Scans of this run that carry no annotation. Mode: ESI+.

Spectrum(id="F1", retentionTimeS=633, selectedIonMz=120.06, mz=np.array([79.030, 80.038, 93.045]), intensity=np.array([66, 9, 100]))

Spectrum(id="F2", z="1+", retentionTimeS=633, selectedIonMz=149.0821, mz=np.array([81.045, 83.061, 85.040, 107.061, 108.057, 108.068, 109.064, 109.076, 121.028, 122.071, 140.082, 149.082]), intensity=np.array([6, 2, 7, 10, 17, 96, 2, 2, 7, 41, 12, 100]))

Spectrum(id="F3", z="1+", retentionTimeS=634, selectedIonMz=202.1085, mz=np.array([79.030, 93.045, 95.061, 114.957, 120.056, 121.064, 132.967, 134.072, 161.082, 162.090, 175.098, 178.959, 179.093, 185.082, 202.108]), intensity=np.array([3, 3, 3, 4, 12, 2, 3, 4, 100, 6, 7, 7, 10, 2, 48]))

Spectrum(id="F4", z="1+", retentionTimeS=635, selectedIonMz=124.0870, mz=np.array([80.050, 81.045, 82.053, 83.025, 83.050, 83.056, 83.061, 97.076, 107.061, 124.087]), intensity=np.array([4, 5, 8, 1, 3, 12, 20, 13, 13, 100]))

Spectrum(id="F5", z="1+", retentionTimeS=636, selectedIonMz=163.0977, mz=np.array([81.045, 82.053, 95.061, 97.076, 98.072, 121.076, 122.071, 123.079, 136.087, 140.082, 146.071, 163.098]), intensity=np.array([58, 74, 9, 4, 4, 3, 86, 91, 28, 11, 5, 100]))

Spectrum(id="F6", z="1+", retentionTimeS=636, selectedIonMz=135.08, mz=np.array([83.025, 84.032, 93.045, 94.053, 95.061, 108.068, 135.079]), intensity=np.array([3, 9, 94, 100, 4, 3, 91]))

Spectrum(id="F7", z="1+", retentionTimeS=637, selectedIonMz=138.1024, mz=np.array([80.050, 81.045, 81.058, 82.053, 82.066, 83.061, 84.056, 84.081, 85.076, 94.066, 95.061, 96.056, 96.081, 97.040, 97.076, 98.084, 109.076, 110.072, 111.055, 111.092, 120.056, 121.076, 128.951, 138.102]), intensity=np.array([6, 3, 1, 1, 4, 5, 2, 1, 1, 4, 9, 6, 3, 4, 26, 2, 1, 2, 2, 6, 1, 24, 1, 100]))

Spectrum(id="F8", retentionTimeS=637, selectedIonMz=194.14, mz=np.array([83.061, 84.056, 85.076, 87.092, 88.903, 95.061, 97.076, 109.076, 110.072, 111.067, 111.092, 112.087, 124.087, 125.082, 126.103, 135.066, 135.092, 135.117, 136.087, 138.102, 148.087, 150.103, 151.098, 152.082, 152.093, 152.118, 153.113, 154.085, 154.121, 165.113, 167.129, 177.113, 194.140]), intensity=np.array([11, 3, 22, 3, 2, 10, 10, 4, 28, 3, 44, 58, 3, 3, 12, 5, 5, 3, 68, 4, 3, 10, 21, 3, 13, 19, 47, 4, 4, 3, 6, 91, 100]))

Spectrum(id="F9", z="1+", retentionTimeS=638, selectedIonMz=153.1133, mz=np.array([85.076, 95.061, 109.076, 110.072, 111.080, 111.092, 112.087, 136.087, 153.113]), intensity=np.array([8, 16, 3, 10, 16, 23, 100, 30, 44]))

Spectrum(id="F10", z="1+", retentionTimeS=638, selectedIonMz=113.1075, mz=np.array([79.055, 81.058, 82.066, 83.061, 84.081, 85.077, 86.061, 86.080, 90.001, 94.066, 95.061, 96.045, 96.081, 99.006, 113.107]), intensity=np.array([3, 5, 3, 29, 2, 2, 3, 2, 5, 2, 4, 2, 100, 4, 68]))

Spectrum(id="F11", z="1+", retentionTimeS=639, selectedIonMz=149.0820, mz=np.array([81.045, 83.061, 85.040, 95.061, 107.061, 108.057, 108.068, 109.064, 109.076, 121.029, 122.071, 132.055, 140.082, 149.082]), intensity=np.array([8, 4, 11, 3, 10, 17, 100, 4, 3, 7, 41, 3, 14, 94]))

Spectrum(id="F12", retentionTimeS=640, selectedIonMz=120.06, mz=np.array([79.030, 80.037, 93.045]), intensity=np.array([69, 5, 100]))

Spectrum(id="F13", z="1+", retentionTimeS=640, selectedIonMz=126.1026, mz=np.array([81.045, 82.066, 83.061, 84.056, 84.081, 85.040, 85.077, 86.084, 96.081, 97.077, 99.092, 109.076, 111.079, 112.063, 126.103]), intensity=np.array([1, 9, 5, 8, 8, 1, 38, 22, 1, 2, 6, 45, 1, 1, 100]))

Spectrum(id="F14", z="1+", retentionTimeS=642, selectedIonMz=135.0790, mz=np.array([83.024, 84.032, 93.045, 94.053, 95.061, 108.056, 108.068, 120.056, 135.079]), intensity=np.array([2, 9, 100, 100, 4, 3, 5, 2, 98]))

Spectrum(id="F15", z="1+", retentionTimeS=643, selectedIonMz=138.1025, mz=np.array([80.050, 81.045, 81.058, 82.053, 82.066, 83.061, 84.056, 85.040, 94.066, 95.061, 96.056, 96.081, 97.040, 97.076, 98.084, 110.072, 111.055, 111.092, 115.050, 121.076, 123.080, 138.102]), intensity=np.array([5, 4, 1, 1, 5, 6, 2, 1, 3, 8, 6, 2, 7, 28, 2, 2, 2, 7, 1, 25, 1, 100]))

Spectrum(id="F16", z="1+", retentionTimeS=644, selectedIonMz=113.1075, mz=np.array([79.055, 81.058, 82.066, 83.061, 84.081, 85.076, 86.060, 90.001, 95.061, 96.045, 96.081, 99.006, 113.107]), intensity=np.array([5, 4, 4, 24, 3, 3, 3, 4, 3, 3, 100, 3, 65]))

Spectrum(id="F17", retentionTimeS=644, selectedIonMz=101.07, mz=np.array([76.040, 83.024, 83.061, 84.045, 84.069, 84.081, 86.084, 101.071]), intensity=np.array([2, 4, 3, 3, 18, 76, 5, 100]))

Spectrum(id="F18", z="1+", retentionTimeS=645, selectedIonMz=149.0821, mz=np.array([81.045, 85.040, 95.061, 107.061, 108.057, 108.068, 109.064, 109.076, 121.028, 122.071, 132.055, 140.082, 149.082]), intensity=np.array([7, 7, 4, 11, 16, 100, 2, 4, 6, 43, 2, 12, 96]))

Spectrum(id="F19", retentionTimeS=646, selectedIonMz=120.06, mz=np.array([79.030, 80.038, 93.045]), intensity=np.array([71, 7, 100]))

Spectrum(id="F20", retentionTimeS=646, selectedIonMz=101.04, mz=np.array([76.040, 83.025, 83.061, 84.045, 84.069, 84.081, 86.084]), intensity=np.array([2, 4, 4, 5, 22, 100, 11]))

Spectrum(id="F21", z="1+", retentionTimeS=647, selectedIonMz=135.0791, mz=np.array([84.032, 93.045, 94.053, 95.061, 108.056, 108.068, 135.079]), intensity=np.array([8, 96, 100, 4, 2, 3, 99]))

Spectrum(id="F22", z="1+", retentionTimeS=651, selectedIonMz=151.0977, mz=np.array([83.061, 84.056, 93.045, 95.061, 96.056, 107.060, 109.076, 110.072, 111.079, 124.087, 134.071, 151.098]), intensity=np.array([6, 5, 2, 3, 2, 3, 8, 56, 79, 16, 10, 100]))

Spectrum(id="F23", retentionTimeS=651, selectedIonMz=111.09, mz=np.array([83.061, 84.081, 88.005, 94.065, 96.056, 96.069, 97.010, 106.015, 111.092]), intensity=np.array([1, 1, 18, 4, 1, 2, 20, 2, 100]))

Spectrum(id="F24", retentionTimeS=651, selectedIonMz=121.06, mz=np.array([80.037, 80.050, 81.045, 93.045, 94.048, 94.065, 106.040, 121.064]), intensity=np.array([4, 5, 94, 3, 2, 5, 4, 100]))

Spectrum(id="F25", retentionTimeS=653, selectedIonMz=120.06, mz=np.array([79.030, 80.037, 93.045]), intensity=np.array([68, 6, 100]))

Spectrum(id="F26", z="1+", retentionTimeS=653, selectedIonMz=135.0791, mz=np.array([81.045, 83.025, 84.032, 93.045, 94.053, 95.061, 108.069, 135.079]), intensity=np.array([2, 2, 9, 89, 100, 5, 3, 94]))

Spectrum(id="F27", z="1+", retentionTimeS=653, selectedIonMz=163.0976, mz=np.array([81.045, 82.053, 95.061, 98.072, 121.076, 122.071, 123.079, 136.087, 140.082, 146.071, 163.098]), intensity=np.array([51, 64, 7, 2, 3, 72, 89, 29, 11, 4, 100]))

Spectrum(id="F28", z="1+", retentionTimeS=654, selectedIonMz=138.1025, mz=np.array([80.050, 81.045, 81.058, 82.053, 82.066, 83.061, 84.056, 84.081, 85.076, 94.066, 95.061, 96.056, 96.081, 97.040, 97.076, 98.084, 109.076, 110.071, 111.055, 111.092, 121.076, 138.102]), intensity=np.array([5, 4, 1, 1, 5, 5, 3, 1, 1, 4, 8, 5, 2, 5, 28, 2, 1, 2, 1, 6, 27, 100]))

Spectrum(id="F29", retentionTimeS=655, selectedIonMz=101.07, mz=np.array([83.025, 83.050, 83.061, 84.045, 84.069, 84.081, 86.084, 101.071]), intensity=np.array([3, 1, 3, 3, 18, 66, 10, 100]))

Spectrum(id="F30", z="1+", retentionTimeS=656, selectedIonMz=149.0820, mz=np.array([81.045, 85.040, 95.061, 107.061, 108.068, 109.076, 121.029, 122.071, 140.082, 149.082]), intensity=np.array([4, 7, 2, 7, 100, 2, 4, 18, 6, 46]))

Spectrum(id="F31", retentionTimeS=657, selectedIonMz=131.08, mz=np.array([78.999, 85.077, 87.005, 88.005, 89.940, 97.010, 98.048, 106.015, 107.951, 113.964, 115.964, 116.972, 131.081]), intensity=np.array([3, 10, 4, 100, 3, 76, 4, 5, 2, 3, 31, 8, 2]))

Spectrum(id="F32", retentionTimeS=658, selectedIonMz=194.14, mz=np.array([83.061, 85.076, 86.072, 95.061, 97.077, 98.072, 105.142, 109.076, 110.071, 111.067, 111.092, 112.087, 121.915, 124.087, 126.103, 131.976, 134.071, 135.067, 135.092, 136.087, 137.082, 137.094, 138.102, 148.087, 150.102, 151.097, 152.082, 152.093, 152.106, 152.118, 153.077, 153.113, 154.121, 177.113, 185.933, 194.140]), intensity=np.array([12, 24, 3, 14, 5, 3, 3, 9, 19, 3, 42, 52, 3, 5, 5, 3, 3, 5, 4, 60, 3, 2, 4, 4, 14, 17, 3, 13, 3, 21, 3, 49, 4, 87, 2, 100]))

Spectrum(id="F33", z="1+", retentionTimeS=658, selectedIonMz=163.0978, mz=np.array([81.045, 82.053, 95.061, 97.076, 98.072, 121.076, 122.071, 123.079, 136.087, 140.082, 146.071, 163.098]), intensity=np.array([51, 63, 9, 3, 3, 4, 72, 83, 29, 12, 6, 100]))

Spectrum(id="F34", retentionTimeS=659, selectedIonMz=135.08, mz=np.array([82.053, 83.025, 84.032, 93.045, 94.053, 95.061, 108.056, 108.069, 135.079]), intensity=np.array([2, 2, 9, 96, 98, 5, 3, 3, 100]))

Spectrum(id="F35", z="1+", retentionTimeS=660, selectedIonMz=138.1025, mz=np.array([80.050, 81.045, 81.058, 82.053, 82.066, 83.061, 84.056, 85.040, 94.066, 95.061, 96.056, 96.081, 97.040, 97.076, 98.048, 98.084, 109.076, 110.071, 111.055, 111.092, 115.050, 120.056, 121.076, 128.951, 138.102]), intensity=np.array([7, 4, 1, 1, 5, 5, 3, 1, 4, 10, 6, 3, 5, 29, 1, 3, 2, 3, 1, 6, 1, 1, 28, 1, 100]))

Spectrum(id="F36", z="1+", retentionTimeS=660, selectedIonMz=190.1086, mz=np.array([80.050, 81.045, 85.040, 107.061, 108.056, 108.064, 110.072, 111.079, 122.071, 124.087, 136.087, 148.086, 148.996, 149.023, 149.082, 150.090, 163.098, 167.006, 173.082, 190.108]), intensity=np.array([13, 4, 3, 5, 12, 2, 5, 3, 8, 5, 3, 9, 5, 8, 100, 15, 9, 13, 10, 60]))

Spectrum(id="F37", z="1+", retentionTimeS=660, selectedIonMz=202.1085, mz=np.array([79.030, 93.045, 114.956, 120.056, 132.967, 134.072, 161.082, 162.090, 175.098, 178.960, 179.093, 202.108]), intensity=np.array([3, 3, 7, 11, 4, 5, 100, 6, 6, 10, 13, 47]))

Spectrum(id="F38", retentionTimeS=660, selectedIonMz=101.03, mz=np.array([83.024, 84.045, 84.069, 84.081, 86.084]), intensity=np.array([5, 3, 24, 100, 12]))

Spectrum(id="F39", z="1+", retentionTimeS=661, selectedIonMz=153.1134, mz=np.array([85.077, 89.002, 95.061, 109.076, 110.072, 111.080, 111.092, 112.036, 112.087, 136.087, 153.113]), intensity=np.array([7, 3, 16, 4, 8, 9, 21, 2, 100, 32, 48]))

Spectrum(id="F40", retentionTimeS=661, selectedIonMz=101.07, mz=np.array([83.025, 83.061, 84.045, 84.069, 84.081, 86.084, 101.071]), intensity=np.array([3, 3, 3, 17, 86, 10, 100]))

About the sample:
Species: Homo sapiens
Mass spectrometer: Q Exactive
Material: feces
Method: Q Exactive
Dataset: AMG SeedGrant
Keywords: fecal, American gut, uk gut
